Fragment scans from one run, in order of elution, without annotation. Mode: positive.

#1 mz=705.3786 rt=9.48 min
peak_mz = 705.3816,703.4971,702.4673,702.3661,650.3217,649.3185,621.4258,476.2350,447.2029,369.0878,361.1616,351.0767,185.0769,184.0726
RA = 692,320,107,56,71,69,58,137,78,48,105,52,56,999

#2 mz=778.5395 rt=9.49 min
peak_mz = 778.5350,776.4664,775.4630,720.4666,719.4600,598.4919,595.4756,573.5016,337.1005,215.1307,185.0808,184.0732,181.0631,146.9816
RA = 160,103,112,54,70,60,96,37,44,72,55,999,39,45

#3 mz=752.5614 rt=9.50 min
peak_mz = 752.5615,737.5054,621.4100,563.3723,447.2889,389.2523,349.2613,291.2133,233.1742,186.1223,184.0735,175.1317,157.1185,117.0899
RA = 466,208,202,203,375,320,274,436,999,241,733,654,197,736

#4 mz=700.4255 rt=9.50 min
peak_mz = 423.1269,379.1281,377.1236,367.0656,349.0558,339.0710,337.2718,331.0342,322.0606,321.0589,311.2888,305.0558,303.0480,184.0717
RA = 168,112,446,361,332,193,109,123,272,999,239,116,169,528

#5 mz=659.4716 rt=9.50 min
peak_mz = 659.4764,657.4825,657.4274,657.3493,323.0806,319.1800,317.0810,311.2918,305.1539,281.1414,264.2068,161.1180,148.1004,119.0861
RA = 999,302,98,124,78,135,80,131,106,91,79,83,88,83

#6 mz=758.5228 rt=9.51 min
peak_mz = 758.5223,756.5565,756.0352,755.5394,563.3751,560.5006,505.3323,389.2485,233.1746,184.0727,175.1349,157.1219,117.0923,115.0741
RA = 237,406,67,176,102,111,85,70,131,999,68,88,147,68

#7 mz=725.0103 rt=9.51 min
peak_mz = 723.4825,723.3911,668.3390,666.4803,623.3207,622.3297,621.3253,583.5118,445.2858,361.2702,231.1552,175.1343,164.0066,115.0744
RA = 120,999,43,46,45,36,69,41,35,185,37,45,40,74

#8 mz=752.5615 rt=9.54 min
peak_mz = 621.4208,563.3748,505.3311,447.2921,291.2147,273.1881,244.1659,234.1783,233.1740,186.1229,184.0723,175.1316,157.1227,117.0906
RA = 321,286,287,404,343,236,219,255,888,313,338,999,414,808

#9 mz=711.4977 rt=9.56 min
peak_mz = 711.5003,709.5436,709.4562,709.4023,708.5393,708.4032,708.3500,707.3970,673.4260,447.2892,250.2063,203.1261,117.0913,87.0460
RA = 343,124,369,482,115,999,106,275,74,113,66,93,104,95

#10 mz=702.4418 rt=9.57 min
peak_mz = 425.1412,369.0782,351.0708,323.0754,314.0202,313.0174,296.0104,295.0081,267.0106,251.0181,249.0013,223.0241,221.0088,184.0725
RA = 97,294,49,33,115,796,188,999,162,39,175,234,38,163

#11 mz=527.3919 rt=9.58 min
peak_mz = 527.3914,525.4152,525.3452,524.3973,524.3284,485.3647,378.1593,369.1961,353.3036,308.2631,231.0658,205.1078,173.0972,149.0938
RA = 999,108,38,38,40,63,39,38,36,48,35,31,35,53

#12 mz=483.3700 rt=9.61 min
peak_mz = 483.3748,481.4128,481.3556,437.3396,362.3019,321.3020,319.2936,312.2973,299.2359,291.2624,263.2559,207.1420,191.1501,151.0740
RA = 999,49,116,41,47,41,46,43,63,52,55,38,38,50

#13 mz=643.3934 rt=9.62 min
peak_mz = 643.3936,641.5043,641.4628,640.3911,485.3640,317.2167,311.0746,293.2116,291.0598,263.1419,199.0981,191.0696,171.0148,131.0894
RA = 999,94,63,46,53,52,59,55,74,50,53,57,67,63

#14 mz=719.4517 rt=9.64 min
peak_mz = 717.5446,701.5073,667.3237,525.2717,367.1347,333.0349,329.0116,311.0733,301.0199,283.2708,283.0119,264.9896,185.0761,184.0749
RA = 236,241,310,130,195,673,153,185,148,131,231,165,136,999

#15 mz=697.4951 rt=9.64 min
peak_mz = 695.4784,695.3943,621.3162
RA = 47,999,40

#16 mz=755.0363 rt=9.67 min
peak_mz = 753.5310,753.4922,752.5108,576.4928,505.3321,447.2878,445.2752,233.1744,185.1134,184.0726,175.1314,157.1194,117.0916,115.0732
RA = 160,130,169,159,107,106,111,264,148,999,217,102,174,129

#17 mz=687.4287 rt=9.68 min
peak_mz = 687.4205,371.0935,315.0319,313.0189,298.0263,297.0237,295.0102,283.0069,269.0292,267.0107,251.0169,249.0021,225.0394,211.0249
RA = 192,65,604,117,134,999,234,77,70,86,132,170,94,66

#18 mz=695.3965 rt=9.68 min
peak_mz = 695.3947,693.4728,693.3862,622.3253,621.3218,593.3260,521.2736,507.3656,491.3766,419.2048,399.2442,351.1768,345.2472,109.0989
RA = 999,91,45,45,123,87,44,83,60,87,81,38,39,53

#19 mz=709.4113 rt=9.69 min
peak_mz = 709.4113,707.4971,707.3962,654.3606,653.3492,652.3448,651.3323,580.2811,579.2746,577.2617,523.2136,316.0342,315.0373,298.0260
RA = 999,14,351,29,92,26,55,12,38,16,14,13,12,13

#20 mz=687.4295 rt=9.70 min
peak_mz = 316.0384,315.0346,313.0194,298.0255,297.0241,295.0063,279.0143,269.0287,255.0125,251.0173,225.0366,223.0225,207.0299,179.0359
RA = 117,781,69,84,999,89,72,87,83,182,300,103,83,91

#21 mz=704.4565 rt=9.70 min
peak_mz = 651.3295,427.1592,371.0967,316.0381,315.0333,313.0182,297.0233,295.0085,269.0274,267.0144,249.0007,225.0395,223.0226,184.0715
RA = 126,200,229,129,904,283,999,198,90,97,118,118,96,129

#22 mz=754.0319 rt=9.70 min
peak_mz = 752.5306,752.4344,751.5134,751.4161,576.4987,365.1364,361.2693,349.2555,291.2230,233.1737,185.1179,184.0728,175.1331,117.0903
RA = 182,102,76,204,106,192,80,101,103,128,79,999,199,111

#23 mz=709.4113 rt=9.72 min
peak_mz = 709.4116,707.5116,707.3953,654.3530,653.3458,652.3348,651.3328,597.2836,579.2768,577.2573,523.2130,337.1029,315.0344,297.0219
RA = 999,13,359,41,93,17,58,12,42,21,13,22,16,21

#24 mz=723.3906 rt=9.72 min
peak_mz = 723.3910,721.5011,721.4653,721.4131,668.3297,667.3253,612.2718,611.2709,593.2509,555.2015,521.2841,413.2683,337.1005,333.0390
RA = 999,11,9,32,49,205,15,66,20,16,10,15,29,22

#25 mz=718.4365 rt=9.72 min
peak_mz = 525.2673,497.2735,424.2017,423.1985,397.2184,367.1347,349.1267,325.2002,323.1476,311.0745,311.0023,295.1541,239.0903,184.0730
RA = 170,191,218,999,135,275,133,170,442,198,154,140,241,335

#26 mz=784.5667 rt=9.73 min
peak_mz = 782.5710,414.2682,413.2641,395.2993,394.2986,393.2957,302.2120,291.2141,273.1860,244.1648,233.1736,184.0726,175.1335,117.0898
RA = 130,163,481,56,202,999,44,47,51,61,70,255,52,53

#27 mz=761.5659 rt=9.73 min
peak_mz = 761.5739,759.5595,758.5367,758.0102,757.5345,745.5269,580.5358,394.3017,393.2974,327.1336,185.0724,184.0723,175.1342,117.0876
RA = 848,323,261,293,215,169,186,221,999,125,144,850,288,239

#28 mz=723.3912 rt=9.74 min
peak_mz = 723.3919,721.5180,721.4103,671.3633,668.3267,667.3278,621.3231,611.2732,593.3352,424.1988,413.2644,389.0994,337.1016,333.0331
RA = 999,30,77,23,64,124,41,39,24,25,80,45,71,36

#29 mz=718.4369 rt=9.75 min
peak_mz = 497.2725,424.2005,423.1996,367.1390,325.1964,323.1494,311.0705,311.0006,293.0680,283.0068,267.0819,239.0906,237.0009,184.0730
RA = 279,287,999,539,455,361,397,380,233,390,281,231,317,400

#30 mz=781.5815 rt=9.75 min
peak_mz = 781.5745,779.4523,563.3783,505.3347,413.2634,393.2971,367.2632,291.2150,233.1745,186.1214,184.0730,175.1322,157.1225,117.0906
RA = 127,999,132,202,342,468,135,274,461,151,472,489,191,265

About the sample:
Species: Homo sapiens
Mass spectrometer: maXis
Study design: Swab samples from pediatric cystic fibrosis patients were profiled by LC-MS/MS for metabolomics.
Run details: clinical group: pediatric cystic fibrosis; method: maXis LC-MS/MS
Project: Pediatric CF samples
Tags: Cystic fibrosis, pediatric
